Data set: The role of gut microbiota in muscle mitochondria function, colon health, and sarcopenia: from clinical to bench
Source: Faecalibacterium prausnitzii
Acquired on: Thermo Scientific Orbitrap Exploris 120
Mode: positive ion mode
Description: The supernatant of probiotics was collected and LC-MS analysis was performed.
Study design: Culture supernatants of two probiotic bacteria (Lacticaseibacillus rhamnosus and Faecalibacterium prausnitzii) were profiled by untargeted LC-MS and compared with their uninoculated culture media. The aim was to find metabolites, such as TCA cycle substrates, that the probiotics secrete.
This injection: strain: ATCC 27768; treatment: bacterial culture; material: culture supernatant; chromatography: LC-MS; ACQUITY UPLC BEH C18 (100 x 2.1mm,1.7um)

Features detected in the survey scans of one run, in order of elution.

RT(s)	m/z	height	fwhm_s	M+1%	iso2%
147	639.3	1.9e6	4	47	-
147	528.3	1.6e6	4	31	-
147	570.3	8.4e5	3	36	-
147	181.1	8.4e5	6	-	-
147	740.4	8.2e5	3	41	-
147	311.2	7.8e5	5	-	-
147	130.1	5.6e5	5	-	-
147	347.2	5.5e5	3	-	-
147	436.3	4.6e5	3	-	-
147	285.1	4.4e5	4	-	-
147	465.2	3.8e5	4	-	-
147	296.2	3.7e5	6	-	-
147	723.4	3.4e5	6	-	-
147	813.4	3.2e5	5	-	-
147	271.2	2.4e5	4	-	-
147	684.4	2.2e5	4	-	-
148	548.3	2.6e6	3	34	-
148	306.1	2.5e6	3	20	-
148	299.2	2.3e6	3	-	-
148	483.2	2.1e6	5	-	-
148	479.2	1.7e6	3	22	13
148	679.3	1.7e6	3	36	14
148	183.1	8.5e5	4	19	-
148	525.3	7.5e5	5	30	-
148	499.2	6.0e5	6	39	-
148	395.2	5.7e5	9	-	-
148	672.3	5.6e5	4	-	-
148	422.2	4.9e5	5	-	-
148	128.1	4.7e5	13	-	-
148	587.3	4.4e5	5	-	-
148	416.2	4.3e5	6	-	-
148	475.2	2.7e5	5	-	-
149	498.3	2.3e6	5	31	10
149	282.2	9.2e5	3	-	-
149	514.3	9.0e5	3	24	-
149	471.2	3.6e5	3	-	-
149	581.3	2.8e5	7	-	-
149	202.1	2.4e5	3	-	-
149	269.2	3.0e6	3	15	-
149	373.2	2.4e6	7	17	-
149	539.3	1.6e6	5	-	-
149	287.2	1.6e6	3	-	-
149	769.4	1.3e6	4	-	-
149	542.3	9.8e5	3	44	-
149	788.5	8.6e5	3	44	-
149	176.1	7.7e5	3	-	-
149	641.4	6.9e5	3	-	-
149	689.4	6.5e5	4	-	-
149	453.2	6.3e5	4	-	-
149	195.1	5.2e5	4	-	-
149	381.2	5.0e5	4	-	-
149	568.3	4.6e5	3	-	-
149	179.1	4.2e5	7	-	-
149	249.2	3.7e5	7	-	-
149	620.4	3.4e5	2	-	-
150	431.2	3.5e6	4	17	-
150	350.2	3.3e6	4	19	-
150	556.4	3.1e6	3	35	-
150	754.4	2.9e6	4	43	12
150	116.1	2.5e6	4	-	-
150	334.1	2.0e6	3	18	-
150	173.1	1.1e6	5	-	-
150	366.2	1.1e6	4	-	-
150	402.3	5.0e5	3	-	-
150	759.4	2.5e5	3	-	-
151	596.3	1.8e6	4	-	-
151	960.5	1.7e6	4	58	21
151	303.2	1.4e6	5	-	-
151	401.8	1.1e6	3	-	-
151	731.4	8.3e5	3	54	-
151	864.6	7.7e5	3	54	-
151	698.4	7.1e5	8	-	-
151	454.3	5.9e5	5	-	-
151	79.2	5.8e5	2	-	-
151	983.5	3.8e5	7	-	-
151	722.4	3.7e5	5	-	-
151	210.1	3.7e5	4	-	-
151	215.1	3.2e6	4	-	-
151	246.2	3.0e6	3	-	-
151	609.3	2.4e6	3	31	-
151	251.1	2.2e6	5	-	-
151	734.4	2.0e6	3	49	-
151	85.5	1.6e6	3	-	-
151	807.4	1.2e6	2	-	-
151	1011.6	1.2e6	4	-	-
151	483.3	1.0e6	3	-	-
151	845.5	9.9e5	4	45	-
151	665.3	9.9e5	9	36	-
151	272.2	9.6e5	9	-	-
151	757.5	8.7e5	3	-	-
151	815.5	8.6e5	3	-	-
151	464.3	7.9e5	9	-	-
151	79.2	7.0e5	3	-	-
151	813.5	5.6e5	3	59	-
151	744.5	4.7e5	4	-	-
151	847.5	4.5e5	3	44	-
151	1033.6	4.2e5	3	87	-
151	708.4	4.1e5	6	-	-
151	660.4	4.1e5	5	-	-
151	555.3	4.0e5	10	-	-
151	837.5	3.6e5	4	-	-
151	776.4	3.6e5	4	71	-
151	762.4	3.5e5	5	-	-
151	671.4	3.4e5	5	-	-
151	572.3	2.9e5	5	-	-
151	849.0	2.7e5	7	-	-
151	817.5	2.3e5	5	-	-
152	344.2	2.9e6	4	-	-
152	262.1	1.7e6	3	-	-
152	823.5	1.2e6	4	49	-
152	677.4	1.2e6	5	45	-
152	686.4	1.0e6	4	-	-
152	728.4	8.6e5	4	50	-
152	946.5	8.5e5	4	51	-
152	153.1	6.5e5	7	-	-
152	820.5	6.0e5	3	-	-
152	85.6	5.6e5	3	-	-
152	129.1	5.4e5	5	-	-
152	139.1	4.9e5	3	-	-
152	779.5	4.2e5	4	-	-
152	773.5	3.4e5	4	-	-
152	109.1	2.9e5	7	-	-
152	87.9	2.8e5	4	-	-
153	827.5	7.9e5	4	56	-
153	449.2	7.6e5	5	-	-
153	156.1	3.2e5	4	-	-
153	182.1	2.6e6	4	-	-
153	799.5	2.6e6	6	37	-
153	247.1	1.9e6	6	11	-
153	392.2	1.2e6	5	-	-
153	193.1	8.1e5	5	-	-
153	532.3	7.4e5	5	33	-
153	783.5	7.2e5	5	-	-
153	540.3	7.1e5	9	-	-
153	209.1	4.7e5	5	-	-
153	579.3	3.4e5	4	-	-
153	583.4	2.7e5	10	-	-
153	699.4	2.7e5	7	-	-
154	516.3	3.5e6	3	24	-
154	790.4	3.3e6	7	-	-
154	227.1	1.6e6	5	-	-
154	94.1	9.1e5	3	-	-
154	197.1	8.4e5	3	-	-
154	236.1	7.1e5	4	-	-
154	291.2	5.5e5	5	-	-
154	155.1	5.4e5	3	-	-
154	615.4	3.2e5	3	-	-
154	281.1	2.9e5	3	-	-
154	683.3	2.3e5	7	-	-
155	194.2	2.9e6	4	-	-
155	300.2	2.9e6	3	-	-
155	217.1	2.7e6	3	-	-
155	524.3	1.6e6	4	39	-
155	581.4	1.6e6	4	-	-
155	222.2	1.2e6	3	-	-
155	221.1	1.1e6	5	-	-
155	982.5	5.4e5	7	-	-
155	165.1	4.3e5	12	-	-
155	855.5	3.9e5	3	-	-
155	267.1	3.8e5	3	-	-
155	878.6	2.6e5	3	-	-
155	726.4	1.3e6	4	46	-
155	631.3	5.8e5	4	-	-
156	301.2	2.1e6	3	-	-
156	990.5	1.9e6	3	59	-
156	320.2	1.8e6	4	17	26
156	573.3	1.7e6	5	-	-
156	187.1	1.3e6	4	-	-
156	465.2	1.1e6	3	-	-
156	425.2	9.7e5	7	-	-
156	1012.5	8.4e5	3	-	-
156	810.5	8.3e5	4	-	-
156	358.1	7.9e5	14	-	-
156	310.2	6.7e5	3	-	-
156	720.4	3.6e5	11	-	-
157	389.2	3.6e6	4	16	-
157	304.2	3.5e6	3	28	-
157	489.3	3.5e6	9	-	-
157	788.5	3.3e6	3	45	-
157	594.3	2.5e6	3	30	-
157	379.2	2.1e6	6	-	-
157	400.3	1.6e6	8	-	-
157	411.3	1.4e6	5	25	-
157	766.5	1.4e6	7	55	-
157	513.3	1.4e6	7	-	-
157	273.1	1.3e6	3	-	-
157	451.2	1.1e6	3	-	-
157	421.2	1.0e6	5	-	-
157	312.2	1.0e6	5	-	-
157	523.2	9.5e5	3	-	-
157	838.5	9.3e5	3	54	-
157	484.3	9.2e5	9	-	-
157	589.3	9.1e5	5	-	-
157	547.3	8.6e5	5	-	-
157	326.2	8.3e5	5	-	-
157	560.3	7.6e5	3	-	-
157	723.4	6.0e5	9	-	-
157	381.2	5.5e5	5	-	-
157	89.1	5.4e5	9	-	-
157	520.3	5.1e5	9	-	-
